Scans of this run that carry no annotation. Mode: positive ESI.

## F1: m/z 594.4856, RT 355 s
[
104.1071,4
139.0734,13
151.0747,3
163.1476,3
165.0913,4
184.0732,6
193.0851,6
203.1290,3
217.1192,5
289.2873,8
307.2972,18
399.3559,3
417.3701,7
427.3553,9
445.3666,73
594.4853,100
]

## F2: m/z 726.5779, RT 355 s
[
445.3648,26
542.4857,12
543.4919,64
594.4828,78
666.4777,13
667.4833,100
]

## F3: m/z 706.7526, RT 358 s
[
184.0729,100
185.0759,37
186.0772,25
704.5748,7
]

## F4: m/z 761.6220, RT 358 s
[
184.0726,41
185.0753,6
186.0771,5
703.5723,65
705.5779,17
706.5817,100
]

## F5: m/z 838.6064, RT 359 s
[
184.0726,25
780.5516,100
781.5534,38
792.5524,23
820.6165,14
838.6140,38
]

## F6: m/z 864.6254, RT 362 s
[
184.0726,29
768.5514,79
806.5667,100
846.6313,37
864.6348,69
]

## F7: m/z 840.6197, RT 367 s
[
184.0732,24
782.5679,100
822.6298,9
840.6245,27
]

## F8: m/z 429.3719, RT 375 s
[
131.0830,2
135.0798,4
137.0955,4
149.0953,7
159.1167,3
163.1101,12
165.0894,54
175.1121,3
177.0898,4
177.1258,2
187.1073,2
191.1044,6
205.1215,8
219.1353,5
233.1535,3
289.2137,2
401.3372,3
429.3691,100
]

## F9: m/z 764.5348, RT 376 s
[
184.0722,40
579.5311,45
623.5009,37
705.5859,100
706.5355,4
]

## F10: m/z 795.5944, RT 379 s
[
184.0724,100
185.0758,8
579.5320,54
733.5543,86
778.5528,7
782.5609,8
783.5704,12
784.5673,7
]

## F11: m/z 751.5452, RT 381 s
[
184.0734,83
185.0760,13
579.5306,5
718.5909,100
]

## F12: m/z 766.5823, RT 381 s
[
184.0732,97
758.5681,100
766.5718,56
]

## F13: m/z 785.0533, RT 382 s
[
184.0733,100
185.0761,17
186.0773,8
782.5669,27
]

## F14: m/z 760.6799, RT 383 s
[
124.9997,4
184.0730,100
185.0757,44
186.0774,24
720.5555,6
758.1392,11
]

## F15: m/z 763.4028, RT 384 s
[
184.0733,88
185.0765,31
186.0773,15
760.5734,100
]

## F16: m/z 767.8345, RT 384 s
[
184.0732,32
579.5329,10
758.5684,93
759.5720,100
760.5743,28
763.5818,8
]

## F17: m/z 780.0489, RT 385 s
[
184.0725,36
478.3259,5
502.3274,6
575.5015,10
579.5295,4
597.4829,26
721.4768,34
758.5673,88
759.5711,100
760.5732,34
767.5757,5
777.5594,6
]

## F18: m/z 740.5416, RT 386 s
[
313.2726,11
599.5022,100
]

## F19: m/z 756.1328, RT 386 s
[
184.0731,17
313.2731,10
599.5022,100
740.5214,73
]

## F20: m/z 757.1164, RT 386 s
[
184.0727,76
313.2733,6
599.5012,100
740.5186,95
]

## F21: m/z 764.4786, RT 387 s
[
184.0730,21
185.0761,7
186.0777,5
579.5322,12
623.5031,6
761.5764,100
]

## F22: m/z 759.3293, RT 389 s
[
86.0976,4
124.9999,9
184.0728,100
184.8632,4
184.9596,7
185.0748,32
186.7855,4
757.1400,19
]

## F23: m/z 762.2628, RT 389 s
[
184.0730,100
185.0759,32
186.0772,21
187.0799,5
759.5691,48
]

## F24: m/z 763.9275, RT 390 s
[
184.0724,50
185.0760,24
186.0764,24
187.0803,8
579.5307,27
623.4968,9
759.5734,8
761.5748,100
]

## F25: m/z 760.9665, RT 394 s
[
184.0734,100
185.0764,32
186.0777,13
758.1370,4
]

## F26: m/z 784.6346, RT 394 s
[
124.9998,6
184.0729,100
184.9595,6
185.0708,8
185.1678,4
782.0714,19
]

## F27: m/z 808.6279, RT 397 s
[
184.0734,100
796.5807,7
805.9937,10
]

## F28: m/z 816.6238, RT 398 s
[
184.0733,57
758.5673,41
808.5838,100
]

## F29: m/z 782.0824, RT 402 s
[
184.0733,100
772.5828,52
]

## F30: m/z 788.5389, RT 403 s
[
184.0729,100
185.0755,42
186.0772,31
187.0798,6
729.4787,13
784.5863,6
785.5879,4
786.0723,4
786.5897,13
]

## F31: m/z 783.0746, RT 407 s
[
184.0734,100
185.0762,5
757.6214,82
758.5671,6
]

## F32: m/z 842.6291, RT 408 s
[
184.0732,29
782.5685,30
783.5720,78
784.5850,100
842.6350,24
]

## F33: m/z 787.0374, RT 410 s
[
184.0730,100
185.0758,22
186.0772,10
337.2728,8
559.5047,4
700.5249,33
]

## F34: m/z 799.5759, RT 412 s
[
184.0731,74
185.0754,4
784.5821,100
]

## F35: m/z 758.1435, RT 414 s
[
184.0736,100
361.2733,8
390.2773,5
609.5215,6
744.5891,60
750.5421,36
]

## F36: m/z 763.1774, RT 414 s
[
184.0737,100
185.0765,21
186.0776,11
744.5831,7
758.5696,97
]

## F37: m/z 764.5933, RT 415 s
[
184.0731,28
185.0762,12
186.0775,10
187.0801,2
579.5344,4
764.5960,100
]

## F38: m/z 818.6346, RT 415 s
[
184.0734,62
760.5833,76
810.5992,100
]

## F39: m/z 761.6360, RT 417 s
[
125.0004,6
184.0735,100
184.9608,6
185.0759,34
746.5875,5
759.1522,16
]

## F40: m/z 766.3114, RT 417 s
[
184.0736,100
185.0761,17
761.5869,73
]

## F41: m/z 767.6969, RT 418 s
[
184.0728,100
185.0753,5
369.3510,5
627.5348,4
760.5812,6
761.5854,77
]

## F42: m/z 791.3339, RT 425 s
[
184.0727,15
341.3041,5
627.5325,60
768.5779,100
]

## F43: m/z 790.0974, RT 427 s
[
184.0734,100
185.0762,35
186.0775,23
]

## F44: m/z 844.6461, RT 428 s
[
184.0731,26
786.5997,100
836.6149,62
844.6487,23
]

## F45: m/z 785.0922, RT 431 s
[
184.0729,45
774.5978,100
]

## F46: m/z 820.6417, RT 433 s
[
184.0729,57
783.6016,7
784.5831,100
786.5977,5
787.6046,4
]

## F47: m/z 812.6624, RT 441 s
[
124.9997,5
184.0726,100
184.9600,5
185.0694,5
524.3681,5
810.0117,19
]

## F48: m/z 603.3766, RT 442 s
[
143.0154,74
161.0280,16
328.1701,4
329.2135,51
369.3538,5
371.3745,4
515.4143,100
532.4379,19
]

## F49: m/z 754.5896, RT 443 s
[
361.2727,38
362.2765,7
363.2798,5
369.3505,36
392.2908,22
393.2925,4
606.3153,15
611.5336,19
613.5504,20
752.5565,100
]

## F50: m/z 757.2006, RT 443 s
[
184.0727,9
361.2737,10
362.2758,9
363.2818,5
369.3504,32
392.2917,6
393.2922,4
611.5339,4
613.5504,28
739.6203,6
752.5543,36
754.5632,100
]

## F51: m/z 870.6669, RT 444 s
[
184.0728,17
770.6001,10
812.6144,58
815.6245,100
870.6633,16
]

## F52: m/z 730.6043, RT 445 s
[
579.5343,100
720.5536,16
]

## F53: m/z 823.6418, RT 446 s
[
184.0730,27
785.6503,8
800.6145,100
823.6385,73
]

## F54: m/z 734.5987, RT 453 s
[
184.0729,36
309.2062,8
367.3348,4
369.3518,100
677.5489,12
712.5846,29
]

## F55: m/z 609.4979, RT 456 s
[
59.0625,23
239.0934,3
299.0628,2
313.2746,1
355.0696,8
369.3538,2
373.0823,2
415.1198,1
418.9907,2
574.4924,3
577.1425,3
609.4966,100
]

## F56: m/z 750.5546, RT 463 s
[
88.1131,11
369.3515,19
685.4322,98
685.5455,6
688.5424,4
688.5833,7
750.5546,100
]

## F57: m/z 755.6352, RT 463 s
[
369.3504,18
370.3542,10
685.4335,53
750.5569,100
750.6315,4
]

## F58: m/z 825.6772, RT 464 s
[
184.0727,29
799.6639,100
825.6685,33
]

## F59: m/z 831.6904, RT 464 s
[
184.0727,45
773.6448,11
799.6622,80
825.6680,73
831.6903,100
]

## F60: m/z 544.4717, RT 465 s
[
147.1167,5
149.0227,100
167.0331,13
191.0692,6
209.0805,6
279.1592,8
369.3503,86
391.2822,25
544.4727,8
]

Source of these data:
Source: Homo sapiens
Material: plasma
Dataset: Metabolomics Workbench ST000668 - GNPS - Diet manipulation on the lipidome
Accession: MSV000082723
